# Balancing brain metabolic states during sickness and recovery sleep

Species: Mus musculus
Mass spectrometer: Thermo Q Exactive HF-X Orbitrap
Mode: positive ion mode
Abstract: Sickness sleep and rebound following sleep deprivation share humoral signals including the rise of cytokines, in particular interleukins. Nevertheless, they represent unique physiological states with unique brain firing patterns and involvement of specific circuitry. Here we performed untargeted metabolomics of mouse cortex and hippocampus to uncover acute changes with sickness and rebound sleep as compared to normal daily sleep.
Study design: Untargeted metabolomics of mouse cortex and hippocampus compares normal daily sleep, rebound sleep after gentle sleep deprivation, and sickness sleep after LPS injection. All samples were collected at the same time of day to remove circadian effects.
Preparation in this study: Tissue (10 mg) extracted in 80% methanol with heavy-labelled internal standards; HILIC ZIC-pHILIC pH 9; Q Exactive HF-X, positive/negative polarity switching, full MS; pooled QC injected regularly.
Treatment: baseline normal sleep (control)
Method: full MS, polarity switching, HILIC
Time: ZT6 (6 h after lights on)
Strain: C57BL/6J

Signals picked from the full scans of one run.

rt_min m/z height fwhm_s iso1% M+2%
13.28 176.9667 1.1e6 26 - -
13.30 178.0578 1.4e5 9 - -
13.32 135.1015 2.8e6 19 - -
13.32 212.0701 3.7e5 13 - -
13.32 352.8812 3.6e5 13 - -
13.32 193.9760 3.4e5 13 - -
13.34 124.0869 2.1e6 22 - -
13.34 176.9522 9.4e5 12 - -
13.34 416.8808 1.3e5 7 - -
13.36 128.1069 2.1e6 7 - -
13.37 122.0811 2.9e6 27 - -
13.37 152.1281 1.6e6 40 - -
13.37 139.0502 1.3e5 24 - -
13.37 174.1126 1.3e5 125 - -
13.37 250.9876 1.2e5 9 - -
13.39 132.1018 2.6e6 15 - -
13.39 352.9224 6.0e5 45 - -
13.39 212.0891 4.7e5 35 - -
13.39 210.0795 1.9e5 98 - -
13.39 219.1954 1.7e5 52 - -
13.41 212.1197 3.8e5 10 - -
13.41 240.1420 3.6e5 291 - -
13.41 194.0193 3.4e5 10 - -
13.41 176.9542 3.4e5 8 - -
13.41 902.8088 2.4e5 46 - -
13.41 228.2322 1.2e5 199 - -
13.43 176.9901 9.4e5 8 - -
13.43 728.8065 9.0e5 104 12 -
13.43 176.9771 5.1e5 15 - -
13.43 352.9884 3.5e5 12 - -
13.43 95.9965 2.4e5 10 - -
13.43 535.8881 1.9e5 108 - -
13.43 194.0048 1.8e5 38 - -
13.43 209.1536 1.4e5 38 - -
13.45 332.1853 1.3e5 51 - -
13.47 122.0811 2.8e6 12 - -
13.47 128.1069 1.9e6 12 - -
13.47 176.9757 1.1e6 90 - -
13.47 352.9475 5.4e5 12 - -
13.47 212.1010 5.0e5 89 - -
13.49 135.1015 2.7e6 11 - -
13.49 176.9911 7.7e5 6 - -
13.50 90.0946 7.3e5 12 - -
13.50 430.0880 1.3e5 65 - -
13.52 212.0701 3.6e5 13 - -
13.52 193.9760 3.3e5 13 - -
13.52 858.9822 2.0e5 10 - -
13.54 137.1034 1.3e6 10 - -
13.54 507.0544 8.2e5 12 - -
13.54 352.8813 3.3e5 13 - -
13.54 331.0904 2.6e5 8 - -
13.54 154.1235 1.4e5 11 - -
13.54 176.0919 1.2e5 54 - -
13.56 683.0179 3.7e5 12 - -
13.56 108.0443 2.0e5 43 - -
13.58 147.1015 1.4e5 7 - -
13.60 132.1018 2.3e6 20 - -
13.60 176.9895 8.1e5 7 - -
13.62 257.9324 2.5e6 3 - -
13.64 128.1069 1.8e6 18 - -
13.64 212.1195 3.6e5 11 - -
13.64 352.9882 3.5e5 15 - -
13.64 180.0866 1.3e5 71 - -
13.65 124.0869 1.7e6 30 - -
13.65 176.9903 8.9e5 8 - -
13.65 194.0192 3.3e5 11 - -
13.67 217.1069 2.6e6 276 - -
13.67 176.9783 3.1e5 13 - -
13.67 785.8234 1.5e5 11 - -
13.67 212.1049 1.4e5 17 - -
13.67 315.9414 1.2e5 29 - -
13.69 259.9369 1.9e5 9 - -
13.71 768.7972 1.4e6 10 - -
13.71 274.9590 1.4e6 10 - -
13.71 176.9671 1.0e6 35 - -
13.71 609.8599 5.0e5 10 - -
13.71 193.9926 4.0e5 35 - -
13.71 832.7321 2.8e5 7 - -
13.71 416.8696 2.1e5 7 - -
13.71 673.7946 1.9e5 8 - -
13.71 752.7654 1.6e5 10 - -
13.71 790.7790 1.3e5 16 - -
13.71 576.8022 1.2e5 9 - -
13.71 514.8577 1.2e5 6 - -
13.71 256.1905 1.2e5 29 - -
13.73 433.8963 2.9e6 10 - -
13.73 944.7611 5.2e5 11 - -
13.73 614.8156 3.4e5 9 - -
13.73 792.7419 1.6e5 8 - -
13.73 262.8879 1.1e5 8 - -
13.75 124.0968 2.1e6 43 - -
13.75 98.9841 1.6e6 51 - -
13.75 417.8649 1.4e6 11 - -
13.75 176.9662 8.5e5 17 - -
13.75 176.9521 8.4e5 15 - -
13.75 434.8916 4.5e5 9 - -
13.75 593.8279 4.4e5 9 40 -
13.75 212.0705 3.3e5 9 - -
13.75 352.8811 2.9e5 15 - -
13.77 193.9758 2.9e5 15 - -
13.77 177.0909 1.9e5 27 - -
13.77 769.7926 1.7e5 10 - -
13.77 352.9537 1.6e5 15 - -
13.79 212.0895 4.2e5 26 - -
13.80 212.1026 3.0e5 10 - -
13.80 95.9965 2.2e5 6 - -
13.80 69.0699 1.5e5 17 - -
13.80 753.7611 1.3e5 7 - -
13.82 848.7636 9.4e5 11 - -
13.82 689.8262 8.7e5 11 - -
13.82 672.7996 7.3e5 10 - -
13.82 212.0685 2.7e5 10 - -
13.82 865.7904 1.8e5 12 - -
13.84 354.9253 1.4e6 9 - -
13.84 339.9030 2.5e5 8 - -
13.84 518.8182 2.2e5 11 - -
13.84 121.0647 1.2e5 33 - -
13.86 124.0968 2.1e6 9 - -
13.86 496.8360 4.4e5 10 - -
13.86 194.0195 3.2e5 13 - -
13.86 176.9815 2.0e5 8 - -
13.86 515.8666 1.7e5 8 - -
13.86 250.9998 1.1e5 71 - -
13.88 694.7824 1.9e5 10 - -
13.88 342.8542 1.5e5 11 - -
13.90 176.9666 8.3e5 12 - -
13.92 132.1019 2.1e6 3 - -
13.92 133.0859 1.3e5 80 - -
13.92 176.9283 1.2e5 154 - -
13.94 185.1473 1.8e5 15 - -
13.94 708.8213 1.3e5 11 - -
13.95 176.9669 9.2e5 19 - -
13.95 184.1302 4.6e5 12 - -
13.95 147.1128 1.4e5 13 - -
13.97 132.1019 2.3e6 13 - -
13.97 184.1239 1.3e6 11 - -
13.97 91.0542 1.1e6 315 - -
13.97 86.0600 9.3e5 69 - -
13.97 95.9964 2.0e5 9 - -
13.97 122.0842 1.9e5 8 - -
13.97 175.1190 1.3e5 13 - -
13.99 135.1015 2.9e6 19 - -
13.99 176.9518 8.8e5 9 - -
13.99 212.0895 4.1e5 30 - -
13.99 193.9936 3.7e5 7 - -
13.99 352.8811 3.7e5 12 - -
13.99 193.9761 3.1e5 15 - -
13.99 138.1053 2.4e5 12 - -
13.99 179.1064 1.4e5 28 - -
13.99 537.0549 1.4e5 6 - -
13.99 102.0549 1.2e5 47 - -
14.01 122.0811 2.8e6 16 - -
14.01 352.9232 5.6e5 46 - -
14.01 212.0702 3.7e5 12 - -
14.01 728.8219 1.3e5 10 - -
14.03 176.9636 3.0e5 11 - -
14.07 212.0894 4.5e5 26 - -
14.07 193.9928 3.5e5 29 - -
14.09 176.9905 8.6e5 13 - -
14.09 352.9871 3.7e5 9 - -
14.09 95.9966 2.4e5 18 - -
14.09 282.9910 1.2e5 25 - -
14.10 463.1455 4.8e5 425 - -
14.12 199.9871 2.1e6 13 5 -
14.14 176.9667 8.5e5 20 - -
14.14 352.9222 5.4e5 35 - -
14.16 212.0699 3.3e5 31 - -
14.16 352.8828 3.2e5 7 - -
14.18 135.1015 2.6e6 13 - -
14.20 152.1281 1.5e6 27 - -
14.20 352.8778 2.5e5 8 - -
14.20 332.1855 1.2e5 7 - -
14.22 176.9509 5.5e5 6 - -
14.22 360.9204 2.2e5 115 - -
14.24 188.1645 1.1e5 10 - -
14.25 226.1074 1.1e5 15 - -
14.27 253.1796 1.3e5 101 - -
14.29 176.9522 8.0e5 17 - -
14.29 177.1272 1.2e5 13 - -
14.29 572.8150 1.1e5 47 - -
14.31 98.9841 1.6e6 8 - -
14.31 176.9668 8.5e5 26 - -
14.31 138.1125 1.4e5 134 - -
14.35 176.9506 3.7e5 7 - -
14.35 750.7895 1.4e5 38 - -
14.37 212.0893 3.9e5 29 - -
14.37 102.0549 1.3e5 53 - -
14.37 111.0553 1.2e5 94 - -
14.39 352.9906 3.0e5 10 - -
14.39 212.1211 2.8e5 10 - -
14.39 262.1435 1.1e5 82 - -
14.42 124.0869 1.8e6 52 - -
14.42 176.9670 7.9e5 24 - -
14.42 553.8453 1.5e5 64 - -
14.44 128.1069 1.8e6 40 - -
14.44 176.9670 9.1e5 15 - -
14.44 176.9890 5.8e5 4 - -
14.44 352.9244 5.5e5 16 - -
14.44 212.1028 2.0e5 18 - -
14.44 137.1325 1.1e5 70 - -
